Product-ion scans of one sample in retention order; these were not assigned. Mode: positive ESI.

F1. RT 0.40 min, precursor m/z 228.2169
| ProductMz | Height |
| ---: | ---: |
| 74.8896 | 72 |
| 103.0537 | 70 |
| 110.0216 | 61 |
| 112.0239 | 91 |
| 115.0367 | 83 |
| 120.0850 | 65 |
| 128.9860 | 82 |
| 129.0176 | 65 |
| 130.0526 | 50 |
| 144.0771 | 59 |
| 151.0356 | 100 |
| 157.9856 | 67 |
| 159.9727 | 78 |
| 160.1363 | 87 |
| 163.9561 | 83 |
| 177.0545 | 72 |
| 179.0565 | 83 |
| 181.0270 | 83 |
| 209.0777 | 93 |
| 210.9810 | 82 |
| 211.0562 | 56 |
| 213.0933 | 63 |

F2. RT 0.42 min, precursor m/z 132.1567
| ProductMz | Height |
| ---: | ---: |
| 88.0623 | 57 |
| 102.0442 | 67 |
| 103.0032 | 89 |
| 112.0260 | 97 |
| 113.0012 | 81 |
| 114.9065 | 62 |
| 119.0775 | 87 |
| 120.0697 | 81 |
| 130.0594 | 68 |
| 130.0889 | 100 |
| 132.1533 | 19 |

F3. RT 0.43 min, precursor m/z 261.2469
| ProductMz | Height |
| ---: | ---: |
| 133.1043 | 67 |
| 142.9757 | 81 |
| 143.1137 | 51 |
| 143.1304 | 100 |
| 155.1025 | 62 |
| 172.9716 | 41 |
| 173.9833 | 52 |
| 189.9315 | 76 |
| 196.0656 | 52 |
| 215.1548 | 62 |
| 225.0409 | 92 |
| 234.2863 | 32 |
| 242.1453 | 68 |
| 243.1267 | 76 |
| 245.8941 | 51 |
| 259.1165 | 59 |

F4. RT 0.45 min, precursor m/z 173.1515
| ProductMz | Height |
| ---: | ---: |
| 110.1450 | 46 |
| 113.0331 | 55 |
| 116.0700 | 42 |
| 120.1092 | 60 |
| 124.9837 | 38 |
| 125.9531 | 58 |
| 129.0698 | 56 |
| 129.1142 | 100 |
| 132.0049 | 48 |
| 132.0323 | 48 |
| 136.0384 | 49 |
| 138.1204 | 52 |
| 141.0528 | 75 |
| 143.0569 | 55 |
| 151.0090 | 21 |
| 154.9690 | 40 |
| 155.0805 | 41 |
| 158.0634 | 45 |
| 159.0732 | 48 |
| 166.0242 | 54 |
| 171.0634 | 27 |

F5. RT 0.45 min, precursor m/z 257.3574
| ProductMz | Height |
| ---: | ---: |
| 107.0838 | 56 |
| 130.0460 | 56 |
| 145.8983 | 48 |
| 155.0657 | 43 |
| 166.0857 | 50 |
| 166.9768 | 41 |
| 169.0401 | 43 |
| 170.8898 | 48 |
| 178.9238 | 48 |
| 185.1549 | 74 |
| 195.0419 | 51 |
| 197.0564 | 36 |
| 197.0802 | 49 |
| 199.1457 | 57 |
| 214.0854 | 31 |
| 214.1553 | 50 |
| 216.2044 | 36 |
| 229.2248 | 52 |
| 239.1460 | 100 |
| 243.1399 | 51 |
| 255.0872 | 55 |
| 255.1666 | 49 |

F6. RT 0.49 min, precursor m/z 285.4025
| ProductMz | Height |
| ---: | ---: |
| 102.1309 | 54 |
| 112.0263 | 51 |
| 115.0561 | 60 |
| 131.1034 | 49 |
| 139.1146 | 52 |
| 151.0041 | 39 |
| 156.0336 | 54 |
| 157.0743 | 45 |
| 159.1335 | 44 |
| 164.9772 | 55 |
| 171.0720 | 45 |
| 183.1109 | 41 |
| 193.9957 | 100 |
| 214.9219 | 45 |
| 221.0798 | 45 |
| 223.9353 | 49 |
| 228.1161 | 37 |
| 239.1423 | 37 |
| 243.2370 | 59 |
| 244.9189 | 46 |
| 248.1025 | 43 |
| 258.2593 | 41 |

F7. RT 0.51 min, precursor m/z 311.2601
| ProductMz | Height |
| ---: | ---: |
| 76.9128 | 45 |
| 119.0474 | 38 |
| 120.0765 | 37 |
| 121.0838 | 45 |
| 135.0469 | 36 |
| 159.0732 | 34 |
| 161.1328 | 56 |
| 165.0508 | 100 |
| 166.0857 | 41 |
| 169.0712 | 53 |
| 177.0602 | 45 |
| 182.0819 | 35 |
| 200.8567 | 53 |
| 209.1213 | 43 |
| 223.0428 | 43 |
| 254.9760 | 47 |
| 262.8944 | 46 |
| 271.2615 | 56 |
| 277.1497 | 35 |
| 293.1290 | 45 |
| 294.0916 | 44 |
| 309.1676 | 36 |

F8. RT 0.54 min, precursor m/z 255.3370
| ProductMz | Height |
| ---: | ---: |
| 92.1057 | 23 |
| 112.0831 | 30 |
| 117.1573 | 73 |
| 125.1239 | 93 |
| 135.1186 | 54 |
| 140.1115 | 71 |
| 142.1278 | 66 |
| 150.9870 | 64 |
| 151.1141 | 84 |
| 155.1053 | 73 |
| 163.9717 | 68 |
| 168.1436 | 66 |
| 181.7858 | 77 |
| 191.1790 | 48 |
| 207.1204 | 86 |
| 208.0148 | 100 |
| 211.9768 | 21 |
| 219.1284 | 59 |
| 239.1392 | 88 |

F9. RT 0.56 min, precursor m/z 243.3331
| ProductMz | Height |
| ---: | ---: |
| 97.0674 | 100 |
| 114.0892 | 88 |
| 134.9591 | 57 |
| 157.0494 | 77 |
| 158.1086 | 70 |
| 169.0040 | 57 |
| 175.9209 | 92 |
| 182.9764 | 80 |
| 200.0398 | 72 |
| 200.1411 | 75 |
| 203.0540 | 57 |
| 207.1434 | 67 |
| 225.0355 | 47 |
| 225.1550 | 57 |
| 226.1593 | 50 |
| 229.1196 | 62 |
| 241.1005 | 75 |

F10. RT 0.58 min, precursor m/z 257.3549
| ProductMz | Height |
| ---: | ---: |
| 120.0265 | 73 |
| 129.0655 | 72 |
| 135.1126 | 62 |
| 136.1222 | 100 |
| 139.1453 | 73 |
| 141.1618 | 69 |
| 142.0166 | 72 |
| 147.0594 | 64 |
| 151.0386 | 62 |
| 153.1269 | 64 |
| 177.0975 | 62 |
| 187.1643 | 78 |
| 197.0790 | 69 |
| 201.0545 | 83 |
| 214.1323 | 86 |
| 219.2070 | 72 |
| 237.2178 | 95 |
| 238.0638 | 66 |
| 239.0011 | 69 |
| 239.1150 | 72 |
| 239.1524 | 81 |
| 239.9434 | 81 |

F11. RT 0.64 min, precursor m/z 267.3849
| ProductMz | Height |
| ---: | ---: |
| 110.8791 | 50 |
| 111.1202 | 95 |
| 131.0053 | 56 |
| 157.0043 | 20 |
| 191.0742 | 64 |
| 202.9488 | 41 |
| 203.1473 | 58 |
| 207.0944 | 75 |
| 211.2009 | 69 |
| 218.8985 | 70 |
| 221.0298 | 69 |
| 221.0589 | 61 |
| 223.8159 | 47 |
| 229.0891 | 80 |
| 229.2276 | 50 |
| 237.0970 | 16 |
| 243.1250 | 100 |
| 265.0959 | 70 |

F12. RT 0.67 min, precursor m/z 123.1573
| ProductMz | Height |
| ---: | ---: |
| 90.0566 | 18 |
| 101.0877 | 77 |
| 104.0663 | 43 |
| 110.9776 | 100 |

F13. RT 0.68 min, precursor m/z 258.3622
| ProductMz | Height |
| ---: | ---: |
| 120.0874 | 52 |
| 131.0054 | 39 |
| 167.0667 | 100 |
| 200.1494 | 33 |
| 210.1180 | 44 |
| 217.9517 | 54 |
| 225.1398 | 34 |
| 229.2097 | 48 |
| 237.9191 | 37 |
| 239.1545 | 47 |
| 239.2038 | 44 |
| 256.1115 | 31 |

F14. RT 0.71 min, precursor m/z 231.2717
| ProductMz | Height |
| ---: | ---: |
| 108.0771 | 39 |
| 111.0786 | 35 |
| 115.9631 | 31 |
| 132.0988 | 55 |
| 137.0315 | 43 |
| 142.0996 | 33 |
| 146.0548 | 56 |
| 149.9693 | 50 |
| 161.9601 | 30 |
| 174.9906 | 78 |
| 183.1139 | 41 |
| 188.1102 | 27 |
| 188.9928 | 29 |
| 190.9565 | 27 |
| 191.0363 | 28 |
| 191.9642 | 38 |
| 192.9746 | 31 |
| 211.1436 | 41 |
| 229.0806 | 33 |
| 229.1213 | 100 |
| 229.1680 | 41 |
| 229.2192 | 37 |

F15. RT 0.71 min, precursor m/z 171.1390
| ProductMz | Height |
| ---: | ---: |
| 109.0640 | 56 |
| 110.0554 | 54 |
| 110.9758 | 59 |
| 123.0384 | 63 |
| 162.0336 | 100 |
| 169.0442 | 76 |

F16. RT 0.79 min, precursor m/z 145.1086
| ProductMz | Height |
| ---: | ---: |
| 84.8800 | 96 |
| 110.9820 | 92 |
| 115.0562 | 96 |
| 115.9587 | 67 |
| 120.1071 | 88 |
| 121.0489 | 41 |
| 125.0996 | 96 |
| 128.0456 | 94 |
| 128.9826 | 69 |
| 129.1174 | 100 |

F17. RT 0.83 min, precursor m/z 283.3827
| ProductMz | Height |
| ---: | ---: |
| 97.1361 | 40 |
| 111.0765 | 56 |
| 111.1163 | 47 |
| 112.8641 | 21 |
| 119.0888 | 55 |
| 133.0015 | 25 |
| 137.1316 | 49 |
| 143.1023 | 49 |
| 158.9982 | 55 |
| 196.1694 | 37 |
| 211.1060 | 34 |
| 219.0433 | 100 |
| 219.2070 | 49 |
| 223.0966 | 49 |
| 234.0892 | 39 |
| 236.9046 | 20 |
| 237.2570 | 16 |
| 243.2386 | 57 |
| 257.2533 | 36 |
| 265.1375 | 49 |
| 281.1630 | 64 |

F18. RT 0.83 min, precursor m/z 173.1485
| ProductMz | Height |
| ---: | ---: |
| 91.0908 | 100 |
| 109.1035 | 51 |
| 113.0206 | 48 |
| 113.1052 | 49 |
| 115.0392 | 63 |
| 126.9493 | 60 |
| 131.0648 | 43 |
| 138.9998 | 54 |
| 155.1031 | 37 |
| 157.9986 | 45 |
| 159.0692 | 46 |
| 165.0004 | 30 |

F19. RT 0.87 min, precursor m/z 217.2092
| ProductMz | Height |
| ---: | ---: |
| 130.0576 | 75 |
| 138.1378 | 60 |
| 155.0734 | 92 |
| 157.0771 | 62 |
| 174.0417 | 100 |
| 175.9976 | 85 |
| 176.1191 | 89 |
| 184.0927 | 89 |
| 215.0878 | 67 |

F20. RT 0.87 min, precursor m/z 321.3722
| ProductMz | Height |
| ---: | ---: |
| 85.9910 | 52 |
| 114.8664 | 53 |
| 144.9148 | 68 |
| 161.1053 | 11 |
| 179.0333 | 28 |
| 205.0982 | 31 |
| 208.0899 | 47 |
| 228.9662 | 38 |
| 229.0174 | 100 |
| 229.1228 | 31 |
| 230.1662 | 8 |
| 241.7965 | 23 |
| 263.1304 | 51 |
| 265.0674 | 45 |
| 277.0343 | 58 |
| 281.9243 | 40 |
| 303.0997 | 72 |
| 304.1191 | 43 |
| 319.1492 | 53 |

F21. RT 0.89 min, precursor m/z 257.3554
| ProductMz | Height |
| ---: | ---: |
| 109.0984 | 55 |
| 133.0498 | 69 |
| 143.9679 | 66 |
| 153.1270 | 45 |
| 157.9138 | 65 |
| 200.2316 | 49 |
| 214.1297 | 60 |
| 215.2025 | 44 |
| 219.2144 | 40 |
| 221.0301 | 51 |
| 223.1385 | 60 |
| 227.9679 | 69 |
| 237.2205 | 51 |
| 239.1522 | 100 |
| 255.1228 | 71 |

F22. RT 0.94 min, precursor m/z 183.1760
| ProductMz | Height |
| ---: | ---: |
| 97.9696 | 34 |
| 108.9936 | 34 |
| 117.9582 | 27 |
| 118.0663 | 32 |
| 121.1017 | 26 |
| 122.9746 | 34 |
| 134.9942 | 28 |
| 136.9828 | 35 |
| 139.9612 | 30 |
| 140.9612 | 38 |
| 141.9558 | 100 |
| 141.9884 | 30 |
| 144.1662 | 41 |
| 147.0476 | 37 |
| 155.0687 | 29 |
| 155.9769 | 38 |
| 158.1866 | 38 |
| 159.9685 | 36 |
| 163.9391 | 25 |
| 168.9295 | 33 |
| 181.0820 | 67 |
| 181.1686 | 25 |

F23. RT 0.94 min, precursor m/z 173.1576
| ProductMz | Height |
| ---: | ---: |
| 109.0580 | 38 |
| 126.0900 | 77 |
| 127.9604 | 42 |
| 127.9874 | 26 |
| 128.9144 | 45 |
| 128.9844 | 89 |
| 130.1191 | 77 |
| 130.9626 | 77 |
| 139.0094 | 34 |
| 139.0353 | 92 |
| 152.9548 | 68 |
| 154.0890 | 100 |
| 154.9993 | 70 |
| 155.0241 | 98 |
| 155.1013 | 47 |
| 158.0014 | 77 |
| 158.0189 | 92 |
| 158.1190 | 89 |
| 166.9311 | 19 |
| 170.9711 | 85 |

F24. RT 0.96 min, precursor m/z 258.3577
| ProductMz | Height |
| ---: | ---: |
| 102.0950 | 83 |
| 129.0635 | 88 |
| 144.0587 | 65 |
| 151.1587 | 100 |
| 157.9039 | 79 |
| 175.0672 | 69 |
| 176.9628 | 98 |
| 188.0013 | 85 |
| 195.1427 | 29 |
| 197.1045 | 63 |
| 198.1087 | 83 |
| 211.0977 | 67 |
| 239.1492 | 79 |
| 241.2371 | 75 |
| 244.1168 | 69 |
| 247.2546 | 12 |
| 256.1793 | 52 |

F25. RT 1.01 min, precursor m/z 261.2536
| ProductMz | Height |
| ---: | ---: |
| 107.0476 | 58 |
| 112.9956 | 63 |
| 131.9461 | 12 |
| 132.0968 | 100 |
| 137.0925 | 63 |
| 145.0710 | 62 |
| 165.9276 | 42 |
| 168.9724 | 62 |
| 170.8100 | 8 |
| 174.9859 | 49 |
| 178.9592 | 62 |
| 184.0608 | 51 |
| 195.0762 | 18 |
| 198.1146 | 58 |
| 199.1382 | 45 |
| 219.0499 | 37 |
| 220.0849 | 40 |
| 223.0439 | 44 |
| 229.1265 | 53 |
| 244.1191 | 47 |
| 246.1142 | 69 |

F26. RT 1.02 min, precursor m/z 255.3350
| ProductMz | Height |
| ---: | ---: |
| 120.0792 | 82 |
| 128.9484 | 84 |
| 157.1224 | 82 |
| 179.1749 | 82 |
| 189.1602 | 67 |
| 193.1162 | 96 |
| 195.0623 | 98 |
| 197.0852 | 80 |
| 209.0043 | 87 |
| 220.2059 | 100 |
| 220.9655 | 78 |
| 221.1163 | 84 |
| 229.2109 | 71 |
| 230.2182 | 89 |
| 237.0769 | 60 |
| 237.2179 | 76 |
| 238.1812 | 64 |
| 238.2211 | 80 |
| 239.1400 | 80 |
| 251.8791 | 24 |
| 253.1072 | 100 |
| 253.1439 | 80 |

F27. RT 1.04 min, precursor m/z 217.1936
| ProductMz | Height |
| ---: | ---: |
| 112.9850 | 65 |
| 152.1808 | 92 |
| 157.9216 | 92 |
| 159.9184 | 42 |
| 174.9939 | 77 |
| 176.9831 | 77 |
| 180.9533 | 100 |
| 198.0782 | 94 |
| 199.9478 | 55 |
| 201.1822 | 63 |
| 215.1943 | 52 |

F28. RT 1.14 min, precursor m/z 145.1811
| ProductMz | Height |
| ---: | ---: |
| 100.9604 | 47 |
| 110.9826 | 35 |
| 126.0993 | 87 |
| 143.1044 | 100 |

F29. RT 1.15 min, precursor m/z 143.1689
| ProductMz | Height |
| ---: | ---: |
| 97.9679 | 32 |
| 98.0959 | 34 |
| 115.0546 | 30 |
| 123.9655 | 24 |
| 125.0956 | 100 |
| 125.9899 | 36 |
| 127.0530 | 32 |
| 127.9743 | 26 |

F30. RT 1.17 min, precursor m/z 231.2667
| ProductMz | Height |
| ---: | ---: |
| 94.1244 | 52 |
| 95.0204 | 59 |
| 116.0747 | 70 |
| 118.0850 | 54 |
| 126.9410 | 75 |
| 128.9495 | 85 |
| 151.0418 | 77 |
| 153.1030 | 51 |
| 154.1191 | 70 |
| 164.9809 | 57 |
| 183.1147 | 91 |
| 187.9693 | 65 |
| 190.9657 | 52 |
| 192.9977 | 52 |
| 207.9665 | 58 |
| 211.0956 | 48 |
| 212.9848 | 54 |
| 215.1275 | 49 |
| 229.0858 | 67 |
| 229.1187 | 100 |
| 229.1535 | 97 |
| 229.2076 | 75 |

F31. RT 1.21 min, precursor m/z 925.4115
| ProductMz | Height |
| ---: | ---: |
| 250.9173 | 16 |
| 288.9114 | 13 |
| 299.9361 | 14 |
| 321.9225 | 15 |
| 327.9702 | 15 |
| 341.9389 | 15 |
| 431.9489 | 13 |
| 433.9404 | 14 |
| 451.9512 | 18 |
| 453.9477 | 14 |
| 471.1590 | 17 |
| 526.9668 | 16 |
| 545.9595 | 13 |
| 565.9842 | 13 |
| 582.9341 | 17 |
| 677.9732 | 28 |
| 724.0515 | 16 |
| 813.8518 | 15 |
| 919.2540 | 15 |
| 921.5360 | 16 |
| 922.0131 | 100 |
| 923.0140 | 44 |

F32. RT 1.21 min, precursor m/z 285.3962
| ProductMz | Height |
| ---: | ---: |
| 121.1043 | 70 |
| 164.8556 | 43 |
| 185.0425 | 93 |
| 185.0993 | 24 |
| 186.1078 | 74 |
| 192.8623 | 65 |
| 195.1711 | 91 |
| 196.0311 | 100 |
| 239.0177 | 59 |
| 243.2262 | 17 |
| 253.1381 | 56 |
| 254.9681 | 87 |
| 257.0727 | 61 |
| 257.2478 | 89 |
| 265.2599 | 78 |
| 266.2590 | 65 |
| 267.2633 | 72 |
| 269.2743 | 52 |
| 270.2744 | 83 |
| 283.1064 | 37 |
| 283.1432 | 48 |
| 283.2568 | 74 |

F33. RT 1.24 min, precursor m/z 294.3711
| ProductMz | Height |
| ---: | ---: |
| 109.0627 | 30 |
| 119.0505 | 41 |
| 132.0586 | 30 |
| 142.1171 | 27 |
| 143.1247 | 29 |
| 160.1358 | 34 |
| 161.1356 | 30 |
| 165.1268 | 36 |
| 175.0945 | 34 |
| 183.0984 | 100 |
| 195.0936 | 42 |
| 202.0474 | 31 |
| 235.0653 | 48 |
| 247.1119 | 39 |
| 250.1020 | 35 |
| 251.1542 | 30 |
| 252.1043 | 28 |
| 255.2610 | 28 |
| 271.1949 | 36 |
| 279.3461 | 30 |
| 284.2430 | 27 |
| 287.1086 | 39 |

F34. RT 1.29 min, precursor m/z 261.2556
| ProductMz | Height |
| ---: | ---: |
| 92.0493 | 62 |
| 109.1002 | 51 |
| 110.9452 | 45 |
| 126.8516 | 37 |
| 131.0021 | 37 |
| 131.9261 | 74 |
| 132.0985 | 100 |
| 152.0809 | 41 |
| 167.0632 | 33 |
| 168.0162 | 44 |
| 185.9753 | 59 |
| 189.9254 | 40 |
| 198.1074 | 73 |
| 205.1396 | 56 |
| 223.0389 | 43 |
| 223.1400 | 59 |
| 243.2268 | 34 |
| 244.1157 | 99 |
| 245.0955 | 50 |
| 245.2357 | 57 |
| 246.0591 | 41 |
| 247.7413 | 42 |

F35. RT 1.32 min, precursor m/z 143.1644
| ProductMz | Height |
| ---: | ---: |
| 91.0535 | 23 |
| 97.1005 | 30 |
| 97.9878 | 36 |
| 99.0444 | 27 |
| 104.0064 | 20 |
| 107.0862 | 68 |
| 108.0881 | 22 |
| 109.0356 | 36 |
| 111.0982 | 25 |
| 112.8585 | 21 |
| 116.9732 | 17 |
| 118.9615 | 40 |
| 123.0348 | 9 |
| 123.9658 | 15 |
| 125.0958 | 100 |
| 126.0996 | 31 |
| 141.0895 | 16 |

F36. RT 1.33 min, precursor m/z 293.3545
| ProductMz | Height |
| ---: | ---: |
| 76.1040 | 27 |
| 93.0753 | 29 |
| 113.9583 | 18 |
| 123.0878 | 31 |
| 149.1235 | 14 |
| 158.0497 | 32 |
| 160.1322 | 100 |
| 161.1367 | 25 |
| 162.1334 | 24 |
| 169.8834 | 18 |
| 181.0797 | 27 |
| 183.0963 | 24 |
| 212.0018 | 25 |
| 233.1509 | 27 |
| 243.9657 | 34 |
| 248.2361 | 7 |
| 273.2172 | 31 |
| 278.1234 | 32 |

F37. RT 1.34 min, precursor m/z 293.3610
| ProductMz | Height |
| ---: | ---: |
| 115.0036 | 45 |
| 127.0756 | 38 |
| 133.0642 | 23 |
| 140.1054 | 28 |
| 160.0650 | 38 |
| 160.1328 | 100 |
| 161.0531 | 34 |
| 162.1358 | 23 |
| 180.0581 | 23 |
| 183.0989 | 52 |
| 186.8416 | 10 |
| 217.7683 | 46 |
| 222.0322 | 35 |
| 233.0679 | 41 |
| 246.2615 | 31 |
| 251.0908 | 30 |
| 270.9980 | 32 |
| 273.2268 | 31 |
| 275.1214 | 31 |
| 281.2480 | 26 |
| 291.0735 | 22 |

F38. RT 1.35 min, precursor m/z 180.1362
| ProductMz | Height |
| ---: | ---: |
| 116.0387 | 21 |
| 137.0206 | 75 |
| 141.9559 | 91 |
| 143.1055 | 74 |
| 159.9772 | 91 |
| 163.0874 | 100 |
| 163.9627 | 66 |
| 165.0883 | 91 |

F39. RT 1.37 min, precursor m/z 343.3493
| ProductMz | Height |
| ---: | ---: |
| 77.8779 | 57 |
| 163.0772 | 40 |
| 170.1506 | 48 |
| 181.0769 | 43 |
| 183.1008 | 100 |
| 184.0938 | 17 |
| 196.9433 | 46 |
| 241.0403 | 12 |
| 241.9433 | 14 |
| 250.9427 | 27 |
| 251.0909 | 31 |
| 252.0946 | 24 |
| 283.1301 | 9 |

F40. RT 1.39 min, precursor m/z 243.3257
| ProductMz | Height |
| ---: | ---: |
| 95.0845 | 32 |
| 110.9095 | 21 |
| 118.0884 | 30 |
| 119.9859 | 22 |
| 120.0251 | 27 |
| 135.0549 | 24 |
| 140.0466 | 20 |
| 153.0909 | 24 |
| 157.1179 | 27 |
| 166.1768 | 26 |
| 181.0767 | 29 |
| 182.7894 | 27 |
| 183.0977 | 100 |
| 183.1366 | 26 |
| 184.1019 | 53 |
| 202.9478 | 27 |
| 205.1878 | 28 |
| 214.9731 | 16 |
| 215.0286 | 24 |
| 217.2314 | 25 |
| 226.0592 | 23 |
| 241.1393 | 53 |

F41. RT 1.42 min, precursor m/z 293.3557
| ProductMz | Height |
| ---: | ---: |
| 102.0895 | 29 |
| 136.0743 | 26 |
| 142.1171 | 18 |
| 158.1248 | 26 |
| 160.1320 | 100 |
| 161.1374 | 55 |
| 163.0796 | 25 |
| 170.8028 | 9 |
| 179.0717 | 28 |
| 182.0745 | 21 |
| 183.0936 | 30 |
| 183.1286 | 13 |
| 203.0641 | 27 |
| 209.0884 | 23 |
| 231.0651 | 27 |
| 238.1022 | 26 |
| 239.9234 | 25 |
| 247.0868 | 31 |
| 273.2238 | 15 |
| 277.9840 | 21 |

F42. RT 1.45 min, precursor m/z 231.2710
| ProductMz | Height |
| ---: | ---: |
| 116.0710 | 43 |
| 117.0119 | 19 |
| 128.9489 | 18 |
| 128.9828 | 17 |
| 135.9491 | 25 |
| 138.9398 | 22 |
| 150.1020 | 21 |
| 151.9458 | 17 |
| 155.1141 | 19 |
| 183.1121 | 100 |
| 187.9914 | 16 |
| 192.9787 | 21 |
| 193.9724 | 19 |
| 195.1020 | 19 |
| 198.0257 | 21 |
| 213.1100 | 17 |
| 221.0373 | 16 |
| 229.1166 | 53 |
| 229.1549 | 19 |
| 229.2328 | 5 |

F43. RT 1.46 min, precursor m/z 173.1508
| ProductMz | Height |
| ---: | ---: |
| 99.0424 | 74 |
| 114.0923 | 100 |
| 115.0763 | 93 |
| 132.0014 | 61 |
| 135.0410 | 79 |
| 135.0780 | 64 |
| 143.0137 | 93 |
| 153.9514 | 43 |
| 158.1172 | 62 |

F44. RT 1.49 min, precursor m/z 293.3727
| ProductMz | Height |
| ---: | ---: |
| 96.0609 | 51 |
| 102.0893 | 50 |
| 132.0607 | 42 |
| 142.0410 | 36 |
| 142.1217 | 45 |
| 152.0805 | 42 |
| 158.9037 | 41 |
| 160.1309 | 100 |
| 161.1330 | 40 |
| 169.0051 | 35 |
| 181.0822 | 47 |
| 183.0933 | 82 |
| 221.1109 | 12 |
| 225.0907 | 29 |
| 235.1053 | 29 |
| 244.0618 | 24 |
| 250.0481 | 35 |
| 267.0682 | 50 |
| 277.2145 | 33 |
| 278.1264 | 38 |
| 279.2226 | 38 |
| 290.8901 | 23 |

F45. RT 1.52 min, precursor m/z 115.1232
| ProductMz | Height |
| ---: | ---: |
| 113.0593 | 100 |

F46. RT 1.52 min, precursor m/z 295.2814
| ProductMz | Height |
| ---: | ---: |
| 112.9853 | 34 |
| 130.9995 | 27 |
| 151.1055 | 38 |
| 159.8685 | 42 |
| 159.9364 | 22 |
| 160.1322 | 100 |
| 161.1365 | 40 |
| 161.1770 | 19 |
| 190.1061 | 25 |
| 235.0109 | 27 |
| 243.2109 | 27 |
| 257.2452 | 42 |
| 259.1509 | 29 |
| 279.1430 | 34 |
| 281.1280 | 58 |
| 293.2431 | 73 |

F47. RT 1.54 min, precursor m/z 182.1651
| ProductMz | Height |
| ---: | ---: |
| 97.9761 | 78 |
| 121.0631 | 50 |
| 123.1476 | 26 |
| 131.0021 | 51 |
| 137.0582 | 45 |
| 139.9621 | 37 |
| 141.9561 | 100 |
| 155.0721 | 42 |
| 155.1663 | 43 |
| 157.9699 | 45 |
| 161.0258 | 76 |
| 161.9057 | 45 |
| 164.9225 | 34 |
| 165.0478 | 46 |
| 170.0523 | 50 |

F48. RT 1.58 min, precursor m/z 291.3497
| ProductMz | Height |
| ---: | ---: |
| 100.0749 | 30 |
| 121.9337 | 24 |
| 123.0437 | 56 |
| 139.0360 | 29 |
| 140.1066 | 39 |
| 141.0233 | 52 |
| 160.1335 | 100 |
| 182.0773 | 30 |
| 201.0023 | 24 |
| 210.0535 | 35 |
| 273.2206 | 40 |

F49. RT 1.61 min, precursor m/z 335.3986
| ProductMz | Height |
| ---: | ---: |
| 112.9853 | 100 |
| 133.0826 | 83 |
| 227.0385 | 67 |
| 232.9714 | 23 |
| 243.0339 | 90 |
| 244.9953 | 79 |
| 245.0701 | 85 |
| 262.9833 | 27 |
| 263.0092 | 90 |
| 281.9827 | 100 |

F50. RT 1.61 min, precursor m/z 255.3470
| ProductMz | Height |
| ---: | ---: |
| 105.0683 | 47 |
| 125.1338 | 32 |
| 148.9630 | 38 |
| 149.1355 | 43 |
| 156.0744 | 31 |
| 184.1045 | 52 |
| 193.9860 | 38 |
| 194.0775 | 40 |
| 195.8501 | 43 |
| 209.1199 | 39 |
| 237.2185 | 38 |
| 239.1521 | 100 |

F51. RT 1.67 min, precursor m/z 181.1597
| ProductMz | Height |
| ---: | ---: |
| 98.9734 | 76 |
| 123.0461 | 59 |
| 125.0185 | 54 |
| 130.9658 | 55 |
| 133.0004 | 55 |
| 133.0302 | 49 |
| 141.8329 | 39 |
| 141.9562 | 100 |
| 146.9931 | 45 |
| 155.0698 | 61 |
| 159.0523 | 17 |
| 159.9696 | 52 |
| 164.9048 | 14 |

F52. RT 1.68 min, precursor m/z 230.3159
| ProductMz | Height |
| ---: | ---: |
| 116.0670 | 61 |
| 131.9743 | 59 |
| 138.9612 | 42 |
| 145.9600 | 41 |
| 169.0859 | 83 |
| 176.0573 | 92 |
| 186.9946 | 80 |
| 187.1361 | 81 |
| 202.9909 | 80 |
| 209.0573 | 66 |
| 217.1850 | 100 |

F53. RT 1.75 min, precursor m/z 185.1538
| ProductMz | Height |
| ---: | ---: |
| 97.9711 | 29 |
| 123.0440 | 22 |
| 124.0327 | 18 |
| 125.0764 | 29 |
| 126.1045 | 22 |
| 126.9662 | 4 |
| 128.9538 | 26 |
| 133.0285 | 18 |
| 137.0934 | 27 |
| 138.9871 | 17 |
| 139.1044 | 22 |
| 141.9587 | 100 |
| 142.9515 | 19 |
| 144.0599 | 22 |
| 144.9641 | 19 |
| 159.9748 | 21 |
| 165.0916 | 40 |
| 170.0578 | 16 |
| 170.9594 | 17 |
| 175.0239 | 10 |
| 183.0565 | 22 |
| 183.0956 | 54 |

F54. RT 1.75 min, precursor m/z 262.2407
| ProductMz | Height |
| ---: | ---: |
| 97.0802 | 73 |
| 121.1005 | 60 |
| 141.0947 | 88 |
| 189.0439 | 69 |
| 192.9959 | 51 |
| 201.8784 | 64 |
| 203.0903 | 73 |
| 216.0548 | 100 |
| 223.0365 | 70 |

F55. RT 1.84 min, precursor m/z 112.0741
| ProductMz | Height |
| ---: | ---: |
| 90.9776 | 52 |
| 95.9715 | 100 |
| 96.0144 | 72 |
| 96.0768 | 80 |

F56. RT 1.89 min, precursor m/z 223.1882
| ProductMz | Height |
| ---: | ---: |
| 79.9568 | 66 |
| 97.9662 | 64 |
| 99.0069 | 77 |
| 120.0122 | 92 |
| 141.9557 | 73 |
| 154.0380 | 70 |
| 165.0911 | 56 |
| 166.0616 | 84 |
| 175.0735 | 61 |
| 176.0385 | 67 |
| 179.1011 | 59 |
| 182.9621 | 73 |
| 182.9887 | 67 |
| 183.9725 | 48 |
| 185.1647 | 62 |
| 185.9291 | 100 |
| 185.9834 | 83 |
| 188.1089 | 59 |
| 195.1299 | 81 |
| 205.0512 | 81 |
| 205.1196 | 69 |
| 221.0773 | 78 |

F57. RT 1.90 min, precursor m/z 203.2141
| ProductMz | Height |
| ---: | ---: |
| 90.9017 | 55 |
| 111.0773 | 60 |
| 119.0137 | 48 |
| 129.8476 | 76 |
| 131.0089 | 100 |
| 158.0498 | 84 |
| 170.0133 | 55 |
| 183.1045 | 72 |
| 200.1006 | 66 |
| 201.1406 | 53 |
| 201.2055 | 47 |

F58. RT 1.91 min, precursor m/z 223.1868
| ProductMz | Height |
| ---: | ---: |
| 83.9739 | 70 |
| 109.0586 | 68 |
| 110.0708 | 70 |
| 111.9662 | 70 |
| 122.0679 | 70 |
| 137.9682 | 79 |
| 142.9559 | 65 |
| 157.0483 | 63 |
| 160.9651 | 68 |
| 161.1267 | 79 |
| 165.0503 | 77 |
| 176.0720 | 70 |
| 179.1251 | 82 |
| 182.9608 | 100 |
| 191.1257 | 79 |
| 197.0219 | 68 |
| 197.1224 | 100 |
| 205.1054 | 88 |
| 205.9098 | 72 |
| 207.0593 | 68 |
| 209.1577 | 79 |
| 210.7637 | 74 |

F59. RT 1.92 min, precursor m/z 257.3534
| ProductMz | Height |
| ---: | ---: |
| 107.0501 | 44 |
| 121.0586 | 51 |
| 123.0106 | 42 |
| 129.0010 | 48 |
| 149.0702 | 37 |
| 150.0582 | 60 |
| 151.9435 | 42 |
| 166.0565 | 33 |
| 167.1326 | 34 |
| 197.0805 | 100 |
| 199.0914 | 41 |
| 205.0769 | 38 |
| 214.9996 | 39 |
| 219.2159 | 8 |
| 223.0924 | 27 |
| 225.0942 | 40 |
| 237.0719 | 35 |
| 237.2176 | 47 |
| 239.1629 | 41 |
| 239.9637 | 48 |
| 255.1209 | 41 |

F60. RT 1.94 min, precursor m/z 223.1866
| ProductMz | Height |
| ---: | ---: |
| 85.9769 | 57 |
| 123.0768 | 39 |
| 125.0405 | 49 |
| 137.0930 | 56 |
| 153.0246 | 48 |
| 159.9719 | 42 |
| 161.9790 | 41 |
| 162.1918 | 48 |
| 163.1005 | 43 |
| 163.9630 | 62 |
| 167.0606 | 48 |
| 179.0600 | 44 |
| 182.9726 | 48 |
| 185.1025 | 49 |
| 189.1091 | 49 |
| 191.0927 | 46 |
| 195.0548 | 49 |
| 204.1745 | 44 |
| 208.0598 | 52 |
| 209.1893 | 50 |
| 210.1459 | 51 |
| 221.0788 | 100 |

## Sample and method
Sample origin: Homo sapiens
MS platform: maXis
Preparation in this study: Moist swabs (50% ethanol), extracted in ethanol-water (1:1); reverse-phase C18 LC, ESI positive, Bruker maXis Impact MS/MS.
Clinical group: healthy
Method: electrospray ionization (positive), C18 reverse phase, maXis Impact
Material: skin swab
Extract: ethanol-water (1:1)
Title: 3D molecular analysis of skin surface -man -Woman. MS/MS Data
